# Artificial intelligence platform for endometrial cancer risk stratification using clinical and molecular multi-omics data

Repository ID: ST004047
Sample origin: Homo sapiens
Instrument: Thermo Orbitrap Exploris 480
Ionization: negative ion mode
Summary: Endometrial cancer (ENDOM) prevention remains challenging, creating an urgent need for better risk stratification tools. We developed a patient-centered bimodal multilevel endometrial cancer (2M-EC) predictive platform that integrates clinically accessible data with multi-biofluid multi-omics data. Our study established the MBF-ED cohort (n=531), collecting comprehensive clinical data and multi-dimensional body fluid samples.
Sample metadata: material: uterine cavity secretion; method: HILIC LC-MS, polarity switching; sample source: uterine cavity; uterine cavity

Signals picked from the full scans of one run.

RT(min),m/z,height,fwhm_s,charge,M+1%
0.09,112.015,1.1e6,7,-,-
0.10,80.917,1.7e6,5,-,-
0.11,111.031,5.1e5,12,-,-
0.12,132.923,7.2e5,6,-,-
0.12,87.009,7.1e5,12,-,-
0.12,72.009,5.5e5,18,-,-
0.14,101.061,8.3e5,7,1,9
0.17,80.917,1.7e6,3,-,-
0.17,102.020,6.4e5,9,-,-
0.20,118.927,6.6e5,11,-,-
0.25,101.061,8.0e5,4,-,-
0.25,101.934,5.2e5,9,-,-
0.25,118.918,4.4e5,10,-,-
0.26,75.009,1.0e6,4,-,-
0.26,112.004,2.8e5,12,-,-
0.27,98.025,6.0e5,8,-,-
0.28,117.929,2.8e6,8,-,-
0.28,74.025,4.4e5,6,-,-
0.32,75.009,1.1e6,4,-,-
0.33,87.009,7.1e5,3,-,-
0.33,132.923,6.8e5,10,-,-
0.33,134.047,5.3e5,8,-,-
0.33,116.921,3.4e5,3,-,-
0.34,80.917,1.8e6,11,-,-
0.34,112.015,1.2e6,12,-,-
0.34,101.061,1.1e6,3,-,-
0.35,353.826,4.0e6,3,-,-
0.35,118.005,2.4e6,2,-,-
0.35,180.031,1.7e6,2,-,-
0.35,165.021,1.1e6,2,-,-
0.35,95.952,7.4e5,2,-,-
0.40,245.049,3.4e6,4,-,-
0.41,272.841,3.7e6,5,-,-
0.42,226.736,2.0e6,9,-,-
0.43,425.258,3.4e6,5,-,-
0.46,519.068,2.8e6,7,-,-
0.46,236.096,2.8e6,5,-,-
0.49,190.885,3.7e6,3,-,-
0.49,259.010,3.5e6,5,-,-
0.49,245.067,3.4e6,4,-,-
0.49,242.013,2.6e6,4,-,-
0.49,387.268,2.0e6,4,-,-
0.50,169.911,3.3e6,3,-,-
0.50,174.890,3.0e6,6,-,-
0.50,126.887,2.8e6,3,-,-
0.51,296.981,3.8e6,3,-,-
0.51,351.185,3.3e6,2,-,-
0.51,695.312,3.3e6,3,-,-
0.51,142.051,2.8e6,3,-,-
0.51,319.231,2.3e6,3,-,-
0.51,96.960,2.2e6,4,-,-
0.51,446.376,2.1e6,3,-,-
0.51,291.199,1.8e6,3,-,-
0.51,433.263,1.4e6,3,-,-
0.52,91.030,3.5e6,2,-,-
0.52,231.051,3.3e6,2,-,-
0.52,337.133,3.0e6,2,-,-
0.52,126.889,2.2e6,3,-,-
0.52,124.991,2.2e6,3,-,-
0.52,207.139,1.6e6,3,-,-
0.53,265.130,3.2e6,2,-,-
0.53,443.211,3.2e6,5,-,-
0.53,116.934,1.9e6,2,-,-
0.53,209.990,1.7e6,2,-,-
0.54,227.830,3.8e6,11,-,-
0.54,260.870,2.4e6,3,-,-
0.54,224.836,1.7e6,5,-,-
0.54,446.331,1.6e6,3,-,-
0.54,181.052,1.6e6,3,-,-
0.54,454.152,6.9e5,3,-,-
0.55,410.237,4.1e6,3,-,-
0.55,434.237,3.5e6,3,-,-
0.55,227.857,3.1e6,3,-,-
0.55,418.300,2.5e6,2,-,-
0.55,161.914,2.5e6,4,-,-
0.55,249.008,2.3e6,6,-,-
0.55,234.117,1.6e6,3,-,-
0.55,416.283,1.2e6,3,-,-
0.56,307.028,3.6e6,3,-,-
0.56,175.051,1.9e6,3,-,-
0.56,269.130,1.5e6,3,-,-
0.56,254.106,1.4e6,5,-,-
0.57,735.496,2.9e6,4,-,-
0.57,165.041,2.9e6,3,-,-
0.57,737.511,2.4e6,2,-,-
0.57,227.108,2.3e6,3,-,-
0.57,159.056,2.0e6,4,-,-
0.57,162.940,1.1e6,5,-,-
0.57,241.098,1.0e6,3,-,-
0.57,179.071,7.6e5,4,-,-
0.58,360.221,3.3e6,2,-,-
0.58,157.996,2.6e6,3,-,-
0.58,306.891,2.4e6,3,-,-
0.58,236.060,2.4e6,3,-,-
0.58,144.046,1.6e6,4,-,-
0.58,395.389,1.5e6,3,-,-
0.58,138.020,1.1e6,3,-,-
0.58,126.928,7.7e5,3,-,-
0.60,487.087,3.3e6,5,-,-
0.60,381.374,3.3e6,3,-,-
0.60,352.216,2.7e6,2,-,-
0.60,687.496,2.5e6,2,-,-
0.60,146.025,2.3e6,3,-,-
0.60,415.216,2.3e6,5,-,-
0.60,520.247,1.8e6,3,-,-
0.60,92.025,1.7e6,3,-,-
0.60,151.040,1.5e6,3,-,-
0.60,136.040,9.3e5,4,-,-
0.61,476.278,3.8e6,3,-,-
0.61,474.262,2.9e6,3,-,-
0.61,545.204,2.3e6,3,-,-
0.61,379.358,2.1e6,3,-,-
0.61,107.050,2.0e6,3,-,-
0.61,496.247,1.9e6,3,-,-
0.61,99.045,1.0e6,3,-,-
0.61,141.017,6.7e5,3,-,-
0.61,99.926,5.6e5,4,-,-
0.62,393.374,3.6e6,3,-,-
0.62,415.322,2.0e6,3,-,-
0.62,413.342,1.9e6,3,-,-
0.62,256.236,1.5e6,8,-,-
0.62,214.029,1.5e6,3,-,-
0.62,96.392,7.8e5,3,-,-
0.63,839.487,3.5e6,3,-,-
0.63,96.168,2.9e6,3,-,-
0.63,203.083,2.8e6,3,-,-
0.63,447.348,2.7e6,3,-,-
0.63,114.020,2.2e6,3,-,-
0.63,93.501,2.1e6,2,-,-
0.63,127.948,1.9e6,2,-,-
0.63,96.279,1.7e6,3,-,-
0.63,73.030,1.6e6,5,-,-
0.63,280.051,1.5e6,3,-,-
0.63,489.213,1.5e6,3,-,-
0.63,290.775,1.4e6,3,-,-
0.63,93.613,1.4e6,3,-,-
0.63,93.725,1.1e6,3,-,-
0.64,315.041,3.8e6,11,-,-
0.65,91.059,3.3e6,3,-,-
0.65,90.835,3.3e6,3,-,-
0.65,825.557,2.3e6,3,-,-
0.65,91.170,2.2e6,3,-,-
0.65,90.946,1.9e6,3,-,-
0.66,215.002,2.3e6,12,-,-
0.66,85.725,2.1e6,3,-,-
0.67,167.979,3.4e6,3,-,-
0.68,609.486,3.9e6,3,-,-
0.70,149.061,3.8e6,4,-,-
0.70,232.029,3.3e6,5,-,-
0.70,395.353,2.6e6,4,-,-
0.71,425.364,3.8e6,5,-,-
0.71,341.270,3.8e6,2,-,-
0.71,288.778,2.9e6,9,-,-
0.71,115.921,1.8e6,13,-,-
0.73,439.379,3.8e6,3,-,-
0.73,233.067,3.8e6,3,-,-
0.75,183.139,3.9e6,5,-,-
0.75,221.155,3.4e6,3,-,-
0.75,180.842,2.3e6,7,-,-
0.75,99.009,2.2e6,5,-,-
0.76,551.468,3.8e6,3,-,-
0.76,167.108,3.8e6,2,-,-
0.76,435.348,3.7e6,3,-,-
0.76,427.216,3.6e6,4,-,-
0.76,87.045,3.5e6,2,-,-
0.76,477.395,3.2e6,2,-,-
0.76,905.605,3.2e6,2,1,32
0.76,203.083,3.1e6,6,-,-
0.76,136.040,2.8e6,4,-,-
0.76,861.578,2.4e6,2,-,-
0.76,335.223,2.0e6,5,-,-
0.76,327.218,1.6e6,3,-,-
0.77,215.165,4.1e6,3,-,-
0.77,492.378,3.9e6,3,-,-
0.77,515.374,3.8e6,3,-,-
0.77,431.317,3.7e6,3,-,-
0.77,365.269,3.6e6,3,-,-
0.77,480.276,3.5e6,3,-,-
0.77,435.311,3.5e6,4,-,-
0.77,461.327,3.3e6,3,-,-
0.77,253.144,2.6e6,2,-,-
0.77,211.134,2.4e6,2,-,-
0.77,157.087,2.2e6,3,-,-
0.77,353.233,2.1e6,3,-,-
0.77,129.031,2.1e6,3,-,-
0.77,351.218,1.7e6,3,-,-
0.77,487.343,1.4e6,2,-,-
0.78,838.559,3.8e6,2,-,-
0.78,329.234,3.7e6,3,-,-
0.78,814.563,3.3e6,2,-,-
0.78,808.514,3.1e6,5,-,-
0.78,862.485,2.9e6,2,-,-
0.78,832.513,2.5e6,3,-,-
0.78,838.481,2.2e6,3,-,-
0.78,796.583,1.7e6,2,-,-
0.78,697.481,1.1e6,3,-,-
0.79,883.533,2.9e6,3,-,-
0.79,857.517,2.0e6,3,1,49
0.79,80.920,1.5e6,6,-,-
0.79,285.989,1.1e6,5,-,-
0.81,312.823,3.2e6,19,-,-
0.81,283.256,1.4e6,7,-,-
0.81,329.248,1.4e6,5,-,-
0.81,331.264,1.3e6,6,-,-
0.81,288.738,9.2e5,6,-,-
0.81,284.742,8.3e5,7,-,-
0.81,285.270,7.9e5,9,-,-
0.81,255.250,7.5e5,6,-,-
0.81,301.217,7.3e5,10,-,-
0.81,306.252,7.0e5,8,-,-
0.82,182.825,2.5e6,6,-,-
0.82,100.004,1.9e6,11,-,-
0.82,286.740,1.8e6,9,-,-
0.82,178.844,1.5e6,8,-,-
0.82,225.186,8.5e5,9,-,-
0.82,225.070,8.3e5,7,-,-
0.82,385.236,6.9e5,5,-,-
0.82,225.222,5.7e5,7,-,-
0.82,213.186,5.5e5,5,-,-
0.82,165.894,5.1e5,6,-,-
0.82,281.174,4.5e5,7,-,-
0.83,337.236,3.2e6,7,1,22
0.83,257.239,1.2e6,9,-,-
0.83,369.174,6.8e5,9,-,-
0.83,172.958,5.7e5,7,-,-
0.83,411.291,4.6e5,7,-,-
0.83,417.241,4.2e5,5,-,-
0.84,228.813,5.7e5,5,-,-
0.84,375.231,5.3e5,6,-,-
0.84,154.947,5.0e5,4,-,-
0.84,163.896,4.9e5,6,-,-
0.84,446.299,4.1e5,4,-,-
0.84,267.233,4.0e5,4,-,-
0.84,455.278,3.7e5,3,-,-
0.85,246.075,2.3e6,7,-,-
0.85,185.013,1.2e6,8,-,-
0.85,184.823,1.1e6,5,-,-
0.85,78.921,1.0e6,7,-,-
0.85,230.964,9.5e5,6,-,-
0.85,208.029,5.8e5,5,-,-
0.85,196.910,5.5e5,5,-,-
0.85,311.295,4.7e5,6,-,-
0.85,155.002,4.5e5,28,-,-
0.85,283.109,4.1e5,5,-,-
0.86,363.252,1.2e6,5,-,-
0.86,142.982,1.0e6,7,-,-
0.86,197.155,9.5e5,7,-,-
0.86,391.225,8.6e5,6,-,-
0.86,253.809,7.7e5,24,-,-
0.86,169.048,7.3e5,8,-,-
0.86,228.205,6.5e5,7,-,-
0.86,143.071,4.6e5,9,-,-
0.86,80.921,4.5e5,3,-,-
0.86,232.059,4.4e5,8,-,-
0.86,977.663,4.3e5,5,-,-
0.86,933.637,4.3e5,7,-,-
0.86,166.015,3.1e5,5,-,-
0.87,95.952,1.5e6,44,-,-
0.87,212.002,1.5e6,16,-,-
0.87,232.962,1.0e6,7,-,-
0.87,407.278,1.0e6,7,-,-
0.87,387.185,7.3e5,7,-,-
0.87,230.811,6.1e5,4,-,-
0.87,129.066,5.7e5,7,-,-
0.87,397.169,5.5e5,3,-,-
0.87,102.064,5.0e5,10,-,-
0.87,236.078,4.9e5,5,-,-
0.87,367.158,4.8e5,7,-,-
0.87,793.502,3.8e5,6,-,-
0.87,437.364,3.6e5,9,-,-
0.88,210.008,3.2e6,10,-,-
0.88,115.004,2.9e6,6,-,-
0.88,284.223,1.5e6,5,-,-
0.88,112.955,8.2e5,16,-,-
0.88,131.062,7.6e5,7,-,-
0.88,214.033,7.1e5,7,-,-
0.88,335.075,7.0e5,6,-,-
0.88,416.325,6.7e5,7,-,-
0.88,264.018,6.3e5,5,-,-
0.88,795.517,6.0e5,6,-,-
0.88,229.039,4.8e5,5,-,-
0.88,316.080,4.8e5,5,-,-
0.88,236.023,4.1e5,9,-,-
0.89,131.060,3.3e6,7,-,-
0.89,211.059,3.2e6,9,-,-
0.89,377.246,1.3e6,5,-,-
0.89,360.196,1.1e6,7,-,-
0.89,403.262,9.0e5,5,-,-
0.89,783.517,6.6e5,3,-,-
0.89,807.516,5.1e5,3,-,-
0.89,268.089,4.2e5,7,-,-
0.89,393.263,4.2e5,4,-,-
0.89,138.971,3.9e5,6,-,-
0.90,129.061,3.6e6,7,-,-
0.90,129.049,3.1e6,5,-,-
0.90,129.064,1.5e6,7,-,-
0.90,769.502,1.5e6,5,1,64
0.90,333.185,1.2e6,7,-,-
0.90,771.516,1.1e6,7,-,-
0.90,297.074,9.1e5,6,-,-
0.90,188.111,8.6e5,5,-,-
0.90,170.127,6.4e5,5,-,-
0.90,321.243,4.5e5,9,-,-
0.92,522.323,1.7e6,7,-,-
0.92,129.051,1.7e6,6,-,-
0.92,115.034,8.1e5,4,-,-
0.92,745.503,7.7e5,5,-,-
0.92,392.261,5.3e5,4,-,-
0.92,474.184,4.5e5,3,-,-
0.92,296.231,4.2e5,6,-,-
0.92,1021.689,3.5e5,3,-,-
0.92,375.184,3.4e5,5,-,-
0.93,356.263,3.7e6,5,1,27
0.93,494.292,2.3e6,5,-,-
0.93,747.518,1.7e6,4,-,-
0.93,368.263,1.7e6,5,-,-
0.93,480.277,1.5e6,5,-,-
0.93,435.288,9.9e5,7,-,-
0.93,200.002,9.7e5,7,-,-
0.93,135.945,4.7e5,35,-,-
0.93,433.272,4.1e5,3,-,-
0.93,335.200,4.0e5,3,-,-
0.93,170.046,3.9e5,10,-,-
0.93,461.364,3.7e5,4,-,-
0.93,359.222,3.7e5,5,-,-
0.93,523.436,3.3e5,8,-,-
0.94,267.085,2.9e6,7,-,-
0.94,328.231,2.7e6,3,-,-
0.94,120.045,2.5e6,22,-,-
0.94,425.200,1.6e6,8,-,-
0.94,177.034,1.6e6,11,-,-
0.94,199.061,1.5e6,7,-,-
0.94,164.072,1.5e6,6,-,-
0.94,407.257,1.4e6,5,-,-
0.94,208.061,1.3e6,6,-,-
0.94,496.248,7.6e5,12,-,-
0.94,229.144,7.6e5,3,-,-
0.94,364.229,7.1e5,7,-,-
0.94,196.017,5.7e5,11,-,-
0.94,228.051,5.5e5,11,-,-
0.94,316.045,4.4e5,36,-,-
0.94,158.127,4.4e5,7,-,-
0.94,147.012,3.9e5,6,-,-
0.95,279.614,3.4e6,7,2,26
0.95,112.988,2.9e6,48,-,-
0.95,309.171,2.9e6,5,-,-
0.95,185.118,2.4e6,6,-,-
0.95,424.252,2.2e6,5,-,-
0.95,293.176,2.1e6,6,-,-
0.95,87.045,1.9e6,11,-,-
0.95,236.105,1.6e6,5,-,-
0.95,475.380,1.5e6,12,1,41
0.95,993.657,1.4e6,8,1,51
0.95,211.134,1.2e6,4,-,-
0.95,151.007,1.1e6,9,-,-
0.95,401.200,1.0e6,9,-,-
0.95,552.273,7.5e5,5,-,-
0.95,123.045,6.3e5,13,-,-
0.95,283.256,5.7e5,7,-,-
0.95,407.317,3.7e5,9,-,-
0.96,187.134,4.1e6,4,1,10
0.96,314.216,2.6e6,5,1,23
0.96,241.181,1.7e6,5,-,-
0.96,167.108,1.5e6,6,-,-
0.96,528.273,1.4e6,4,-,-
0.96,1037.684,1.2e6,5,1,65
0.96,282.067,1.1e6,8,-,-
0.96,529.426,1.1e6,11,1,39
0.96,471.252,9.9e5,5,-,-
0.96,423.348,9.8e5,11,-,-
0.96,173.046,8.8e5,9,-,-
0.96,267.196,8.6e5,7,-,-
0.96,455.247,7.9e5,6,-,-
0.96,225.111,7.4e5,8,-,-
0.96,597.450,6.4e5,20,-,-
0.96,183.103,5.9e5,9,-,-
0.96,550.455,5.2e5,10,-,-
0.96,190.029,4.7e5,8,-,-
0.96,579.498,4.7e5,11,-,-
0.96,505.425,4.5e5,14,-,-
0.96,525.393,4.4e5,13,-,-
0.96,495.252,3.4e5,3,-,-
0.97,183.030,3.9e6,15,1,12
0.97,431.317,3.1e6,6,1,35
0.97,559.473,3.0e6,8,1,35
0.97,539.432,2.7e6,5,1,24
0.97,501.395,2.6e6,10,-,-
0.97,229.098,2.0e6,6,-,-
0.97,239.165,1.7e6,6,-,-
0.97,216.045,1.7e6,6,-,-
0.97,197.043,1.7e6,9,-,-
0.97,253.069,1.5e6,6,-,-
0.97,287.223,1.3e6,16,-,-
0.97,508.306,1.3e6,8,-,-
0.97,221.155,1.2e6,9,-,-
0.97,315.254,1.2e6,7,-,-
0.97,545.421,1.1e6,7,1,43
0.97,1081.710,1.1e6,5,1,73
0.97,531.442,9.3e5,8,-,-
0.97,561.487,7.2e5,15,-,-
